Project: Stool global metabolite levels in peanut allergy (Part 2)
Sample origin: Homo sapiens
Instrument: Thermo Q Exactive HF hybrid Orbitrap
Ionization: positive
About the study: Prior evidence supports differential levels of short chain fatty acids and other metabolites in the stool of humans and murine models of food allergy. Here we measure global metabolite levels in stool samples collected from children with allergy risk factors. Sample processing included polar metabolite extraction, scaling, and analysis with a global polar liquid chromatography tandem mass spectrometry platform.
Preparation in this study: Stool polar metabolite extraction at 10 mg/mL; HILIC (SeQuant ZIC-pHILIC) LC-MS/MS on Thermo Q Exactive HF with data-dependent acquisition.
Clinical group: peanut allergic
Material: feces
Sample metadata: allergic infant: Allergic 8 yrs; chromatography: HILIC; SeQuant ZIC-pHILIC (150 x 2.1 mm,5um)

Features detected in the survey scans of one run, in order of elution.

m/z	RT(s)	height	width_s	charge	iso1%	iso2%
317.1692	437	1.7e5	18	-	-	-
112.0510	437	1.5e5	16	-	-	-
228.0860	437	1.5e5	21	-	-	-
308.1234	437	1.3e5	7	-	-	-
192.0871	437	1.2e5	20	-	-	-
202.2281	437	1.2e5	19	-	-	-
164.0675	437	1.1e5	21	-	-	-
296.1355	437	1.1e5	17	-	-	-
336.1555	438	6.8e5	22	1	15	-
337.1481	438	4.8e5	23	-	-	-
315.1635	438	3.2e5	26	-	-	-
260.1144	438	2.5e5	24	-	-	-
443.2272	438	2.0e5	22	1	34	-
121.0323	438	1.9e5	11	-	-	-
243.0988	438	1.8e5	22	-	-	-
302.1074	438	1.4e5	11	-	-	-
174.0225	438	1.3e5	17	-	-	-
97.0654	438	1.2e5	13	-	-	-
103.0396	438	1.2e5	13	-	-	-
184.0612	438	1.2e5	11	-	-	-
326.1439	438	1.1e5	17	-	-	-
254.1143	440	8.3e5	21	-	-	-
196.0974	440	4.0e5	23	-	-	-
189.0196	440	3.0e5	15	-	-	-
243.0776	440	2.6e5	22	-	-	-
157.0612	440	2.4e5	17	-	-	-
173.0788	440	2.1e5	15	-	-	-
243.0972	440	2.0e5	41	-	-	-
215.1395	440	1.7e5	15	-	-	-
184.0973	441	7.4e5	23	-	-	-
198.0765	441	5.4e5	11	-	-	-
332.1930	441	2.6e5	21	-	-	-
335.1229	441	2.3e5	22	-	-	-
112.0874	441	2.3e5	20	-	-	-
335.1198	441	2.1e5	20	-	-	-
171.1495	441	2.0e5	25	-	-	-
260.1506	441	1.9e5	22	-	-	-
133.0863	441	1.8e5	14	-	-	-
178.0715	441	1.8e5	14	-	-	-
267.1329	441	1.7e5	32	-	-	-
138.0191	441	1.7e5	7	-	-	-
225.1244	441	1.7e5	15	-	-	-
302.1047	441	1.4e5	11	-	-	-
228.0872	441	1.3e5	27	-	-	-
183.1132	441	1.3e5	16	-	-	-
154.0535	441	1.2e5	14	-	-	-
246.1327	442	4.8e5	34	-	-	-
159.0091	442	3.2e5	12	-	-	-
208.1183	442	2.2e5	10	-	-	-
111.0448	442	1.6e5	14	-	-	-
159.1134	442	1.5e5	13	-	-	-
269.1487	442	1.3e5	32	-	-	-
323.1964	442	1.2e5	13	-	-	-
246.1440	444	6.2e5	32	-	-	-
336.1567	444	4.6e5	10	-	-	-
223.1435	444	3.5e5	13	-	-	-
282.1209	444	2.7e5	20	-	-	-
188.1285	444	2.4e5	16	-	-	-
139.0182	444	2.2e5	34	-	-	-
325.1887	444	2.0e5	14	-	-	-
267.1351	444	2.0e5	17	-	-	-
411.1823	444	1.7e5	14	-	-	-
182.0454	444	1.5e5	19	-	-	-
389.2039	444	1.3e5	8	-	-	-
324.1279	444	1.1e5	27	-	-	-
194.0816	445	5.3e5	20	-	-	-
241.1557	445	4.5e5	21	-	-	-
241.1292	445	3.4e5	8	-	-	-
248.1120	445	2.4e5	39	-	-	-
227.1399	445	2.1e5	20	-	-	-
316.1489	445	1.8e5	22	-	-	-
287.1249	445	1.8e5	26	-	-	-
311.1589	445	1.5e5	24	-	-	-
242.1144	445	1.3e5	19	-	-	-
297.1453	445	1.2e5	12	-	-	-
246.1347	447	6.0e5	13	-	-	-
132.1285	447	5.6e5	7	-	-	-
198.0767	447	5.2e5	10	-	-	-
298.1301	447	4.3e5	13	-	-	-
337.1384	447	4.2e5	16	1	32	-
223.1447	447	4.0e5	20	-	-	-
241.1537	447	3.7e5	14	-	-	-
218.1579	447	3.4e5	16	-	-	-
218.1032	447	3.3e5	10	-	-	-
314.1444	447	2.8e5	16	-	-	-
292.1404	447	2.3e5	32	-	-	-
142.0867	447	2.2e5	17	-	-	-
138.0263	447	2.1e5	16	-	-	-
111.0444	447	2.1e5	18	-	-	-
293.1507	447	1.8e5	18	-	-	-
392.1878	447	1.6e5	5	-	-	-
372.2216	447	1.5e5	13	-	-	-
258.0985	447	1.5e5	19	-	-	-
271.1301	447	1.5e5	19	-	-	-
411.1850	447	1.3e5	16	-	-	-
282.1344	447	1.3e5	35	-	-	-
73.0291	447	1.3e5	13	-	-	-
299.1703	447	1.3e5	22	-	-	-
129.0551	447	1.2e5	14	-	-	-
311.1610	447	1.2e5	30	-	-	-
246.1457	448	6.3e5	37	-	-	-
206.1027	448	5.3e5	17	-	-	-
391.1881	448	4.7e5	22	1	27	-
337.1405	448	3.9e5	11	1	34	-
169.0972	448	2.9e5	7	-	-	-
282.1181	448	2.8e5	19	-	-	-
264.1429	448	2.7e5	28	-	-	-
76.0400	448	2.0e5	15	-	-	-
142.0502	448	1.9e5	16	-	-	-
325.1855	448	1.7e5	19	-	-	-
188.1032	448	1.6e5	17	-	-	-
214.0911	448	1.4e5	15	-	-	-
279.1714	448	1.3e5	11	-	-	-
406.2281	448	1.1e5	11	-	-	-
194.0820	449	3.2e5	8	-	-	-
307.1872	449	1.9e5	15	-	-	-
188.1289	449	1.7e5	6	-	-	-
316.1519	449	1.6e5	20	-	-	-
305.1714	449	1.3e5	17	-	-	-
333.1792	449	1.3e5	10	-	-	-
359.2673	449	1.1e5	8	-	-	-
377.2269	449	1.1e5	9	-	-	-
188.0920	451	8.1e5	28	-	-	-
132.0856	451	5.8e5	18	-	-	-
391.1844	451	5.5e5	19	1	23	-
253.1172	451	3.0e5	40	-	-	-
307.1848	451	2.4e5	8	-	-	-
205.1194	451	2.2e5	8	-	-	-
239.1381	451	1.9e5	13	-	-	-
293.1481	451	1.9e5	16	-	-	-
295.1667	451	1.7e5	16	-	-	-
372.2241	451	1.7e5	14	-	-	-
258.1348	451	1.7e5	16	-	-	-
223.0710	451	1.7e5	18	-	-	-
258.1450	451	1.6e5	16	-	-	-
216.1238	451	1.5e5	12	-	-	-
269.1507	451	1.5e5	25	-	-	-
372.1757	451	1.4e5	12	-	-	-
197.0926	451	1.3e5	28	-	-	-
417.2350	451	1.2e5	9	-	-	-
323.1592	451	1.2e5	40	-	-	-
354.2867	451	1.1e5	25	-	-	-
217.0971	452	3.9e5	21	-	-	-
213.0878	452	3.0e5	15	-	-	-
241.1189	452	2.1e5	16	-	-	-
248.1139	452	2.0e5	27	-	-	-
215.1399	452	1.7e5	15	-	-	-
306.1537	452	1.6e5	28	-	-	-
364.1972	452	1.4e5	10	-	-	-
281.1492	452	1.3e5	21	-	-	-
86.1114	454	4.7e5	19	-	-	-
217.0981	454	4.0e5	15	-	-	-
280.1167	454	3.4e5	22	-	-	-
133.1329	454	3.0e5	13	-	-	-
232.1302	454	2.5e5	20	-	-	-
227.1401	454	2.4e5	11	-	-	-
208.1341	454	1.9e5	16	-	-	-
284.1486	454	1.9e5	14	-	-	-
381.3097	454	1.8e5	33	-	-	-
359.2640	454	1.7e5	14	-	-	-
174.1320	454	1.4e5	9	-	-	-
208.1329	454	1.2e5	34	-	-	-
131.7418	456	7.0e5	34	3	23	-
132.0828	456	4.0e5	16	-	-	-
294.1169	456	3.7e5	13	-	-	-
138.1159	456	3.5e5	11	-	-	-
213.0864	456	3.1e5	27	-	-	-
280.1190	456	2.9e5	14	-	-	-
263.1956	456	2.5e5	10	-	-	-
159.0655	456	2.1e5	12	-	-	-
131.0534	456	1.9e5	8	-	-	-
296.1695	456	1.8e5	8	-	-	-
245.1387	456	1.7e5	8	-	-	-
360.2121	456	1.6e5	7	-	-	-
132.1415	456	1.6e5	10	-	-	-
92.1108	457	7.7e5	8	-	-	-
187.0907	457	4.5e5	14	-	-	-
269.1361	457	3.3e5	13	-	-	-
187.0795	457	3.3e5	15	-	-	-
346.1509	457	3.1e5	17	-	-	-
276.1078	457	2.6e5	14	-	-	-
264.1454	457	2.6e5	37	-	-	-
145.1053	457	2.4e5	12	-	-	-
338.1211	457	2.1e5	8	-	-	-
288.1450	457	2.0e5	10	-	-	-
132.0087	457	2.0e5	11	-	-	-
132.1956	457	1.9e5	8	-	-	-
283.1304	457	1.5e5	12	-	-	-
247.1552	459	7.7e5	15	-	-	-
339.1568	459	5.2e5	26	-	-	-
376.2353	459	4.7e5	15	-	-	-
198.0880	459	4.5e5	13	-	-	-
242.1033	459	4.3e5	15	-	-	-
376.2312	459	4.3e5	18	-	-	-
294.1197	459	4.0e5	18	-	-	-
244.1282	459	3.5e5	21	-	-	-
118.0865	459	3.2e5	8	-	-	-
211.1329	459	2.4e5	17	-	-	-
302.1944	459	2.4e5	15	-	-	-
131.6296	459	1.9e5	20	-	-	-
370.2069	459	1.1e5	17	-	-	-
297.1445	459	1.1e5	17	-	-	-
325.1770	461	7.0e5	20	-	-	-
379.2937	461	6.0e5	123	-	-	-
351.2145	461	4.8e5	17	-	-	-
276.1429	461	4.5e5	17	-	-	-
198.0869	461	3.9e5	19	-	-	-
209.0632	461	3.9e5	15	-	-	-
299.1587	461	3.3e5	7	-	-	-
152.0709	461	3.0e5	38	-	-	-
201.0872	461	2.6e5	12	-	-	-
157.0608	461	2.4e5	16	-	-	-
386.1376	461	2.4e5	8	-	-	-
317.1810	461	1.1e5	25	-	-	-
230.0434	462	6.2e5	15	-	-	-
132.1569	462	6.0e5	26	-	-	-
247.1529	462	5.0e5	16	-	-	-
229.1429	462	4.4e5	13	-	-	-
86.0825	462	4.3e5	17	-	-	-
276.1454	462	3.8e5	18	-	-	-
272.1140	462	3.6e5	53	-	-	-
236.1841	462	3.2e5	8	-	-	-
130.0232	462	2.2e5	7	-	-	-
254.1032	462	1.6e5	18	-	-	-
77.7554	462	1.2e5	31	-	-	-
84.0450	464	8.3e5	11	-	-	-
325.1738	464	7.2e5	18	-	-	-
339.1534	464	6.5e5	25	-	-	-
259.0935	464	6.2e5	13	-	-	-
148.0428	464	3.9e5	11	-	-	-
221.1216	464	3.1e5	18	-	-	-
123.0306	464	2.9e5	15	-	-	-
232.1279	464	2.4e5	15	-	-	-
206.1025	466	7.6e5	20	-	-	-
259.0913	466	7.4e5	11	-	-	-
162.0552	466	5.4e5	20	-	-	-
230.0414	466	5.4e5	15	-	-	-
272.1116	466	5.3e5	43	-	-	-
141.0866	466	4.9e5	11	-	-	-
141.0479	466	4.2e5	20	-	-	-
159.0625	466	3.9e5	10	-	-	-
202.1074	466	3.9e5	21	-	-	-
281.1255	466	3.5e5	9	-	-	-
116.0709	466	3.2e5	12	-	-	-
130.0772	466	2.4e5	8	-	-	-
290.1235	466	1.8e5	23	-	-	-
322.2002	466	1.4e5	23	-	-	-
311.1048	466	1.4e5	15	-	-	-
86.3520	466	1.3e5	23	-	-	-
77.7438	466	1.3e5	35	-	-	-
77.9309	466	1.3e5	21	-	-	-
70.6876	466	1.2e5	16	-	-	-
351.2106	467	6.1e5	27	-	-	-
141.4638	467	5.2e5	12	-	-	-
123.0803	467	4.4e5	11	-	-	-
140.6995	467	3.9e5	10	-	-	-
141.4337	467	3.5e5	8	-	-	-
259.2085	467	3.2e5	19	-	-	-
283.1285	467	3.1e5	7	-	-	-
302.1972	467	1.6e5	12	-	-	-
260.1595	467	1.5e5	17	-	-	-
184.4547	467	1.2e5	13	-	-	-
77.8121	467	1.2e5	34	-	-	-
240.1218	469	7.1e5	22	-	-	-
188.0924	469	5.1e5	21	-	-	-
176.0924	469	4.4e5	8	-	-	-
216.0857	469	4.1e5	10	-	-	-
256.1172	469	3.1e5	6	-	-	-
237.0841	469	3.0e5	14	-	-	-
199.0826	469	2.9e5	8	-	-	-
318.1541	469	2.8e5	11	-	-	-
281.1223	469	2.8e5	13	-	-	-
184.1083	469	1.7e5	16	-	-	-
233.0997	469	1.3e5	21	-	-	-
101.0603	470	6.2e5	20	-	-	-
159.0632	470	5.8e5	5	-	-	-
132.0657	470	2.6e5	21	-	-	-
77.9290	470	2.5e5	13	-	-	-
86.3469	470	1.4e5	13	-	-	-
107.8592	470	1.3e5	13	-	-	-
285.1085	470	1.2e5	8	-	-	-
140.6686	472	7.9e5	13	-	-	-
240.1240	472	7.6e5	20	-	-	-
141.4652	472	7.4e5	13	-	-	-
379.2970	472	6.3e5	26	-	-	-
130.0595	472	5.0e5	18	-	-	-
242.1001	472	4.1e5	6	-	-	-
217.1182	472	3.8e5	15	-	-	-
211.1083	472	3.1e5	13	-	-	-
227.1033	472	2.8e5	8	-	-	-
304.1389	472	2.5e5	13	-	-	-
224.0912	472	2.5e5	11	-	-	-
121.7678	472	1.5e5	13	-	-	-
260.1611	472	1.2e5	13	-	-	-
266.1746	472	1.1e5	13	-	-	-
206.1028	474	6.0e5	11	-	-	-
348.1754	474	3.5e5	12	-	-	-
202.1080	474	3.4e5	9	-	-	-
254.1010	474	3.1e5	9	-	-	-
184.0971	474	2.6e5	17	-	-	-
139.0179	474	2.6e5	11	-	-	-
267.0965	474	2.4e5	20	-	-	-
141.0398	474	2.4e5	11	-	-	-
107.8633	474	2.3e5	16	-	-	-
131.0835	474	1.5e5	17	-	-	-
294.0950	474	1.2e5	21	-	-	-
77.7444	474	1.2e5	17	-	-	-
174.1130	475	7.8e5	14	-	-	-
299.1221	475	5.2e5	18	-	-	-
290.1696	475	2.2e5	13	-	-	-
203.1026	475	2.1e5	20	-	-	-
197.0920	475	2.0e5	8	-	-	-
300.1552	475	1.2e5	17	-	-	-
223.1449	477	6.8e5	30	-	-	-
273.1457	477	6.2e5	18	-	-	-
114.0918	477	6.2e5	11	-	-	-
130.1132	477	5.6e5	15	-	-	-
204.0859	477	4.9e5	15	-	-	-
86.1113	477	4.9e5	15	-	-	-
299.1251	477	4.4e5	14	-	-	-
163.1331	477	4.4e5	14	-	-	-
188.1285	477	4.4e5	14	-	-	-
132.0472	477	4.3e5	8	-	-	-
182.0923	477	4.0e5	5	-	-	-
311.1953	477	3.9e5	18	-	-	-
149.1174	477	3.8e5	20	-	-	-
265.1561	477	3.6e5	9	-	-	-
158.0815	477	2.8e5	8	-	-	-
243.1694	477	2.5e5	8	-	-	-
271.1301	477	1.8e5	9	-	-	-
190.1075	479	7.0e5	11	-	-	-
273.1431	479	6.5e5	20	-	-	-
204.0873	479	5.6e5	18	-	-	-
144.0657	479	4.5e5	28	-	-	-
287.1589	479	3.8e5	15	-	-	-
333.1824	479	3.1e5	8	-	-	-
263.1954	479	2.6e5	6	-	-	-
323.1232	479	2.5e5	12	-	-	-
127.0504	479	2.5e5	13	-	-	-
126.0552	479	2.2e5	10	-	-	-
81.0534	479	2.2e5	9	-	-	-
189.0862	479	1.9e5	11	-	-	-
89.1079	480	6.0e5	18	-	-	-
161.0921	480	3.4e5	8	-	-	-
133.1330	480	3.1e5	15	-	-	-
198.0751	480	2.8e5	12	-	-	-
212.0370	480	2.6e5	8	-	-	-
290.1722	480	2.5e5	7	-	-	-
303.1538	480	2.4e5	30	-	-	-
391.1886	480	2.2e5	15	-	-	-
348.1776	480	2.2e5	13	-	-	-
196.1463	480	2.0e5	8	-	-	-
380.2976	480	1.9e5	25	-	-	-
131.6298	480	1.7e5	5	-	-	-
326.1824	481	3.0e5	16	-	-	-
280.1379	481	2.9e5	33	-	-	-
391.1843	481	2.7e5	15	-	-	-
246.1348	481	2.5e5	15	-	-	-
311.1980	481	2.2e5	10	-	-	-
316.1571	481	1.9e5	15	-	-	-
220.1188	483	5.0e5	15	-	-	-
131.7433	483	4.1e5	15	-	-	-
326.1790	483	4.0e5	13	-	-	-
200.0911	483	3.9e5	11	-	-	-
189.1236	483	3.5e5	13	-	-	-
131.7701	483	3.4e5	18	-	-	-
144.0660	483	3.1e5	15	-	-	-
263.1978	483	2.9e5	5	-	-	-
132.4354	483	2.8e5	21	-	-	-
214.1074	483	2.5e5	16	-	-	-
260.1116	483	2.5e5	25	-	-	-
254.1374	483	2.3e5	16	-	-	-
212.1123	483	2.3e5	7	-	-	-
115.0758	483	2.1e5	7	-	-	-
343.1887	483	1.8e5	44	-	-	-
248.1496	483	1.8e5	8	-	-	-
268.1177	483	1.8e5	10	-	-	-
233.1280	483	1.3e5	37	-	-	-
204.1221	483	1.1e5	27	-	-	-
86.0825	484	5.7e5	13	-	-	-
189.0874	484	4.4e5	19	-	-	-
138.1159	484	3.9e5	21	-	-	-
287.1228	484	2.4e5	29	-	-	-
192.1228	484	2.1e5	18	-	-	-
152.0708	484	1.8e5	13	-	-	-
448.3396	484	1.8e5	28	-	-	-
278.1232	484	1.8e5	13	-	-	-
241.1550	484	1.6e5	11	-	-	-
223.1431	485	6.7e5	26	1	23	-
295.1383	485	4.3e5	15	-	-	-
150.0248	485	4.2e5	9	-	-	-
266.1010	485	3.9e5	16	-	-	-
239.1035	485	2.6e5	23	-	-	-
397.1949	485	2.6e5	12	-	-	-
212.1134	485	2.4e5	16	-	-	-
112.0873	485	2.4e5	12	-	-	-
230.1025	485	2.3e5	7	-	-	-
314.1216	485	2.0e5	35	-	-	-
265.1534	485	2.0e5	26	-	-	-
397.1991	485	1.9e5	11	-	-	-
